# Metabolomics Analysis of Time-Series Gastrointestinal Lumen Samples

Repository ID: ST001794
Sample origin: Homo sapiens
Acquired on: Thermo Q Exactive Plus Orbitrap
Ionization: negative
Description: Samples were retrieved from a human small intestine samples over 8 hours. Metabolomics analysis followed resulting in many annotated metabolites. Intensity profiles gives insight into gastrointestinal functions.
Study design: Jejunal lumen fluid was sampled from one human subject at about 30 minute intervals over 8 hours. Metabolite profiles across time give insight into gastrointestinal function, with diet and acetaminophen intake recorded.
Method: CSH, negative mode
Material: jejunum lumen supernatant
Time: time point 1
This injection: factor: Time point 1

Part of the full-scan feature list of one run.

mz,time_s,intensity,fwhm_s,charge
186.1123,437,5.9e4,4,-
213.0887,437,1.6e5,7,-
325.1832,437,1.3e5,3,-
627.5584,438,2.2e5,4,-
236.9703,438,1.7e5,7,-
119.0235,438,1.1e5,3,-
212.0994,438,3.2e5,2,-
212.0447,438,2.1e5,2,-
418.9116,438,6.7e4,14,-
213.1344,439,1.7e5,7,-
577.4131,439,1.7e5,3,-
218.0053,439,1.6e5,2,-
651.6034,439,1.3e5,4,-
482.3319,439,1.0e5,9,-
138.0181,439,9.6e4,4,-
116.9269,439,1.4e5,4,-
370.2432,439,1.1e5,3,-
628.5617,439,1.1e5,3,-
334.1056,439,6.5e4,25,-
322.9475,439,6.2e4,7,-
358.9450,440,1.3e5,1,-
188.9702,440,5.6e4,7,-
126.0908,440,5.6e4,20,-
215.0808,440,1.1e5,4,-
492.3605,440,1.5e5,5,-
137.0260,440,1.2e5,3,-
242.9845,441,6.9e4,20,-
213.0196,442,1.4e5,4,-
227.2007,442,1.1e5,25,-
494.9194,442,6.2e4,6,-
142.0033,442,6.0e4,9,-
703.5502,443,1.5e5,2,-
233.9230,443,1.3e5,3,-
135.0340,443,2.7e5,4,-
213.1353,444,1.7e5,7,-
171.1013,444,1.4e5,2,-
143.0196,444,1.4e5,4,-
387.0248,444,1.7e5,5,-
310.9012,444,1.6e5,3,-
156.9419,444,1.3e5,2,-
292.8905,445,1.9e5,7,-
300.9110,445,1.2e5,4,-
316.9831,446,1.8e5,4,-
262.9262,446,6.5e4,13,-
212.0515,446,3.4e5,4,-
705.5515,447,9.7e4,11,-
129.0905,447,6.1e4,3,-
215.0814,447,9.5e4,1,-
262.9753,448,1.1e5,11,-
215.0669,448,7.0e4,2,-
212.0958,448,1.9e5,4,-
212.9264,448,3.0e5,2,-
211.2258,448,2.9e5,1,-
212.0994,448,2.1e5,2,-
418.9112,448,6.0e4,3,-
213.0889,448,1.8e5,2,-
381.0081,448,6.2e4,7,-
330.9630,448,5.5e4,2,-
409.2433,449,1.1e5,1,-
215.0807,449,5.5e4,4,-
186.1124,449,5.5e4,24,-
393.2828,450,2.3e5,2,-
196.0237,450,1.0e5,16,-
434.3373,450,5.9e4,6,-
143.9897,450,5.7e4,3,-
298.1292,450,1.8e5,5,-
344.1344,451,1.6e5,3,-
398.9859,451,1.1e5,5,-
138.0181,451,6.8e4,8,-
135.0342,451,2.5e5,9,-
212.0417,451,9.9e4,5,-
404.9503,451,5.8e4,3,-
214.0121,451,5.6e4,8,-
137.0258,452,1.4e5,1,-
336.9089,452,1.3e5,7,-
269.0875,452,6.1e4,12,-
256.0817,452,5.9e4,4,-
212.9263,452,2.9e5,4,-
118.0282,452,2.4e5,4,-
508.9348,452,6.1e4,11,-
486.8984,452,1.1e5,13,-
213.0191,453,1.5e5,5,-
119.9454,453,6.5e4,5,-
418.9117,453,1.1e5,2,-
215.0809,453,9.2e4,3,-
188.9703,453,6.8e4,7,-
119.0235,453,6.1e4,4,-
374.8936,453,5.9e4,11,-
494.9194,453,5.7e4,6,-
393.2942,454,1.8e5,10,-
211.0660,454,9.2e4,7,-
383.1737,454,6.1e4,2,-
287.9934,454,5.9e4,5,-
655.5504,454,1.1e5,4,-
391.2724,454,1.1e5,19,-
114.9347,454,6.1e4,4,-
262.9755,454,1.2e5,4,-
213.0215,455,1.5e5,3,-
157.0855,455,1.1e5,2,-
631.5059,455,1.1e5,3,-
269.0876,456,6.1e4,3,-
218.9623,456,1.1e5,2,-
212.1080,456,9.4e4,9,-
226.0535,458,5.5e4,4,-
492.3606,459,1.5e5,2,-
242.9844,459,6.0e4,2,-
213.0188,460,1.5e5,6,-
157.0855,460,1.1e5,1,-
486.8987,460,5.8e4,3,-
379.2676,461,1.1e5,2,-
288.0298,461,5.7e4,4,-
336.9631,462,1.2e5,3,-
215.0809,462,9.9e4,5,-
155.9454,462,1.7e5,3,-
269.0875,463,1.4e5,1,-
469.2643,463,1.6e5,17,-
482.3317,463,1.5e5,2,-
212.0424,463,1.2e5,5,-
409.2432,463,1.1e5,2,-
705.5508,463,1.1e5,4,-
414.8861,463,9.9e4,12,-
218.9624,463,6.8e4,7,-
212.1068,463,5.8e4,2,-
157.0143,463,5.7e4,3,-
420.3220,463,5.5e4,4,-
213.1328,463,1.6e5,15,-
305.0584,463,1.2e5,8,-
418.9116,463,6.0e4,7,-
143.0697,464,5.7e4,7,-
137.0259,465,1.6e5,4,-
213.0184,465,1.4e5,4,-
215.0810,465,1.1e5,3,-
138.0181,465,6.8e4,22,-
508.9353,465,5.9e4,4,-
119.9454,465,5.9e4,5,-
358.9451,465,1.3e5,4,-
135.0342,466,2.8e5,8,-
213.1352,466,1.7e5,10,-
212.0471,466,1.9e5,4,-
287.9932,466,1.2e5,3,-
322.9476,466,1.1e5,3,-
508.3479,466,6.2e4,6,-
492.3604,466,1.6e5,4,-
482.3317,467,6.9e4,8,-
212.0512,467,2.3e5,9,-
577.4131,467,1.9e5,7,1
549.5598,467,1.7e5,4,-
382.9139,468,1.5e5,2,-
115.9191,468,1.3e5,4,-
705.5507,468,7.0e4,6,-
334.1056,468,6.8e4,23,-
256.0818,468,6.0e4,9,-
186.1125,468,6.0e4,8,-
393.2945,468,1.7e5,8,-
201.0242,468,1.5e5,4,-
121.0279,468,1.4e5,2,-
135.0343,469,2.4e5,3,-
344.1343,469,1.6e5,8,-
215.0812,469,1.2e5,3,-
210.9303,469,2.2e5,15,-
483.3261,469,1.6e5,2,-
325.1831,469,1.3e5,2,-
486.8986,469,6.8e4,3,-
211.2260,469,2.8e5,3,-
507.3730,469,1.3e5,2,-
494.9194,469,6.9e4,11,-
212.0440,470,1.4e5,5,-
381.0082,471,1.4e5,3,-
619.4598,471,1.3e5,3,-
212.0995,471,2.3e5,6,-
291.0430,471,1.2e5,3,-
212.0516,472,2.7e5,16,-
135.0342,472,2.6e5,3,-
213.0219,473,1.4e5,4,-
118.9680,473,1.1e5,11,-
370.2425,473,1.1e5,6,-
116.0238,473,5.6e4,24,-
212.9259,473,3.7e5,2,-
213.0148,473,6.7e4,3,-
391.2722,473,8.1e4,5,-
310.9012,474,1.6e5,3,-
148.1116,474,1.6e5,5,-
447.2168,474,1.0e5,4,-
233.1537,474,6.2e4,5,-
119.0235,476,6.5e4,9,-
143.0698,476,6.3e4,3,-
146.0959,476,1.1e5,3,-
141.0455,476,1.4e5,9,-
213.0889,477,1.8e5,5,-
227.2006,477,1.1e5,5,-
213.0190,477,1.7e5,21,-
157.0143,478,5.6e4,4,-
215.0809,478,1.2e5,4,-
366.9922,479,1.6e5,7,-
374.8933,479,6.5e4,6,-
292.9452,479,6.3e4,9,-
212.0994,479,2.0e5,5,-
146.9643,479,1.1e5,2,-
136.9896,479,5.8e4,4,-
199.1693,480,1.4e5,2,-
